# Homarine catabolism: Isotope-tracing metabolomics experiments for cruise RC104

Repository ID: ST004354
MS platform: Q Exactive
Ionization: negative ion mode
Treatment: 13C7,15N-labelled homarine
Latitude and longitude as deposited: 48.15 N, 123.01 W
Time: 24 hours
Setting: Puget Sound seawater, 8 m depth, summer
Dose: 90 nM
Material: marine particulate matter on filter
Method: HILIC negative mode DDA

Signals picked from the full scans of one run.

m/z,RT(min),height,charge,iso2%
278.8813,18.35,2.0e4,-,-
117.0909,18.35,1.4e4,-,-
188.9387,18.37,4.6e4,-,-
169.0511,18.37,1.7e4,-,-
181.9580,18.37,1.5e4,-,-
249.8837,18.39,2.3e4,-,-
157.0109,18.39,1.7e4,-,-
71.0125,18.39,1.5e4,-,-
235.9042,18.41,4.1e4,-,-
212.0257,18.41,1.6e4,-,-
141.0003,18.43,6.4e4,-,-
74.0235,18.43,5.8e4,-,-
94.9125,18.43,1.9e4,-,-
123.0300,18.43,1.7e4,-,-
106.9425,18.43,1.4e4,-,-
61.9980,18.45,3.1e4,-,-
90.9323,18.45,2.0e4,-,-
258.8820,18.45,1.7e4,-,-
355.8476,18.45,1.4e4,-,-
210.0778,18.47,2.6e4,-,-
182.0564,18.47,1.7e4,-,-
130.9627,18.47,1.5e4,-,-
66.0085,18.50,8.2e4,-,-
67.0289,18.50,2.2e4,-,-
254.9190,18.50,1.5e4,-,-
214.0809,18.54,1.1e5,-,-
69.0081,18.54,4.7e4,-,-
76.0027,18.54,4.2e4,-,-
76.9867,18.54,3.7e4,-,-
115.0137,18.54,2.5e4,-,-
97.0031,18.54,1.9e4,-,-
72.9918,18.54,1.4e4,-,-
137.0539,18.54,1.4e4,-,-
108.0384,18.57,3.0e4,-,-
302.8658,18.57,2.2e4,-,-
149.0346,18.57,2.2e4,-,-
243.0997,18.57,1.6e4,-,-
168.0405,18.57,1.6e4,-,-
177.0409,18.57,1.5e4,-,-
121.0589,18.57,1.5e4,-,-
61.1149,18.59,7.9e4,-,-
150.0299,18.59,3.7e4,-,-
230.1043,18.59,2.1e4,-,-
199.0620,18.59,1.8e4,-,-
61.0257,18.59,1.7e4,-,-
187.0618,18.61,5.9e4,-,-
177.0774,18.61,5.2e4,-,-
190.0727,18.61,3.3e4,-,-
184.0621,18.61,3.1e4,-,-
185.0825,18.61,2.6e4,-,-
237.1240,18.61,2.4e4,-,-
199.0731,18.61,2.2e4,-,-
225.0888,18.61,2.0e4,-,-
61.0365,18.61,1.9e4,-,-
99.0551,18.61,1.9e4,-,-
200.0570,18.61,1.7e4,-,-
205.0727,18.64,2.7e4,-,-
147.0302,18.64,2.7e4,-,-
143.0352,18.64,1.8e4,-,-
219.0658,18.66,1.4e4,-,-
145.0972,18.68,9.1e4,-,-
129.0294,18.68,1.7e4,-,-
61.0040,18.68,1.6e4,-,-
256.9109,18.68,1.6e4,-,-
84.0190,18.70,3.3e4,-,-
61.0139,18.70,1.7e4,-,-
228.9278,18.70,1.5e4,-,-
61.1149,18.72,8.1e4,-,-
253.9024,18.77,2.2e4,-,-
212.0252,18.77,1.4e4,-,-
212.0541,18.79,8.3e4,-,-
249.8836,18.79,2.2e4,-,-
61.0165,18.79,2.2e4,-,-
141.0003,18.81,8.0e4,-,-
61.1148,18.81,6.8e4,-,-
72.0078,18.81,1.5e4,-,-
211.2798,18.83,3.7e4,-,-
210.0779,18.88,2.1e4,-,-
158.0714,18.88,1.9e4,-,-
167.0566,18.88,1.6e4,-,-
199.0620,18.88,1.5e4,-,-
61.0020,18.88,1.4e4,-,-
142.0400,18.90,2.2e4,-,-
61.0364,18.90,1.6e4,-,-
258.8819,18.90,1.6e4,-,-
157.0107,18.90,1.4e4,-,-
85.0394,18.91,1.8e4,-,-
168.0405,18.91,1.5e4,-,-
61.1150,18.93,8.5e4,-,-
79.0289,18.93,1.9e4,-,-
137.0539,18.93,1.7e4,-,-
143.0352,18.93,1.7e4,-,-
230.1043,18.93,1.7e4,-,-
108.0443,18.93,1.4e4,-,-
148.0618,18.93,1.4e4,-,-
61.0008,18.96,1.1e5,-,-
212.0941,18.96,8.0e4,-,-
241.8948,18.96,2.1e4,-,-
327.8629,18.96,2.0e4,-,-
176.0457,18.96,2.0e4,-,-
168.0769,18.96,1.5e4,-,-
177.0409,18.96,1.4e4,-,-
347.8588,18.98,1.8e4,-,-
344.8517,18.98,1.7e4,-,-
212.0548,19.00,8.7e4,-,-
211.2791,19.00,4.6e4,-,-
105.9347,19.03,2.3e4,-,-
261.8912,19.03,1.8e4,-,-
61.0028,19.03,1.6e4,-,-
228.0695,19.05,2.1e4,-,-
123.0301,19.05,1.6e4,-,-
174.9646,19.05,1.5e4,-,-
142.9621,19.05,1.4e4,-,-
234.9325,19.07,2.0e4,-,-
305.8742,19.10,1.9e4,-,-
335.8512,19.10,1.5e4,-,-
296.8730,19.10,1.4e4,-,-
235.1210,19.12,2.1e4,-,-
304.8609,19.12,1.8e4,-,-
256.9110,19.14,1.6e4,-,-
224.9068,19.14,1.4e4,-,-
121.0283,19.16,3.5e4,-,-
61.0365,19.16,1.7e4,-,-
286.8885,19.16,1.7e4,-,-
296.8787,19.18,1.4e4,-,-
87.0439,19.20,5.1e4,-,-
61.9980,19.20,2.8e4,-,-
61.0165,19.20,1.8e4,-,-
61.0258,19.20,1.5e4,-,-
212.0174,19.22,4.0e4,-,-
61.0361,19.22,3.5e4,-,-
324.8544,19.22,1.8e4,-,-
227.9153,19.22,1.7e4,-,-
89.0231,19.25,2.5e4,-,-
158.0462,19.25,2.0e4,-,-
150.9371,19.25,1.6e4,-,-
277.8894,19.27,1.8e4,-,-
274.8810,19.29,1.6e4,-,-
61.0143,19.31,1.5e4,-,-
362.8549,19.33,2.0e4,-,-
300.9045,19.33,1.7e4,-,-
61.0032,19.33,1.6e4,-,-
146.9649,19.35,5.6e4,-,-
101.9796,19.35,1.7e4,-,-
297.8856,19.35,1.6e4,-,-
291.8689,19.35,1.4e4,-,-
135.0301,19.37,3.5e4,-,-
162.0776,19.37,1.9e4,-,-
183.0669,19.37,1.8e4,-,-
165.0185,19.40,1.5e4,-,-
61.1149,19.42,8.0e4,-,-
211.2794,19.42,4.3e4,-,-
253.9023,19.42,1.5e4,-,-
229.0616,19.44,2.5e4,-,-
61.0150,19.44,2.5e4,-,-
156.0557,19.44,2.4e4,-,-
135.0383,19.44,1.9e4,-,-
230.1043,19.44,1.8e4,-,-
235.0785,19.46,2.4e4,-,-
174.1006,19.46,1.7e4,-,-
61.1149,19.48,5.7e4,-,-
221.1529,19.48,3.8e4,-,-
212.1231,19.48,1.9e4,-,-
227.9153,19.48,1.7e4,-,-
121.0032,19.48,1.4e4,-,-
160.9639,19.50,1.7e4,-,-
72.0078,19.50,1.5e4,-,-
295.0336,19.53,2.1e4,-,-
137.0710,19.53,1.4e4,-,-
131.0815,19.55,5.7e4,-,-
132.9832,19.55,2.0e4,-,-
161.0460,19.57,6.2e4,-,-
228.0885,19.57,3.8e4,-,-
195.0857,19.57,3.5e4,-,-
179.0567,19.57,3.3e4,-,-
147.0302,19.57,2.9e4,-,-
176.0458,19.57,2.4e4,-,-
203.0931,19.57,2.3e4,-,-
203.0570,19.57,2.2e4,-,-
93.0164,19.57,2.1e4,-,-
129.0294,19.57,2.0e4,-,-
183.0668,19.57,2.0e4,-,-
199.0730,19.57,1.6e4,-,-
196.0623,19.57,1.5e4,-,-
85.0031,19.57,1.5e4,-,-
200.0570,19.59,1.8e4,-,-
158.0351,19.59,1.7e4,-,-
149.0540,19.59,1.7e4,-,-
115.0289,19.59,1.7e4,-,-
117.0909,19.59,1.7e4,-,-
176.0821,19.59,1.6e4,-,-
66.0085,19.61,9.8e4,-,-
99.0187,19.61,9.2e4,-,-
175.0617,19.61,8.6e4,-,-
111.0187,19.61,7.7e4,-,-
65.9972,19.61,6.0e4,-,-
108.0555,19.61,5.2e4,-,-
134.0713,19.61,4.9e4,-,-
172.0620,19.61,4.1e4,-,-
94.0034,19.61,4.0e4,-,-
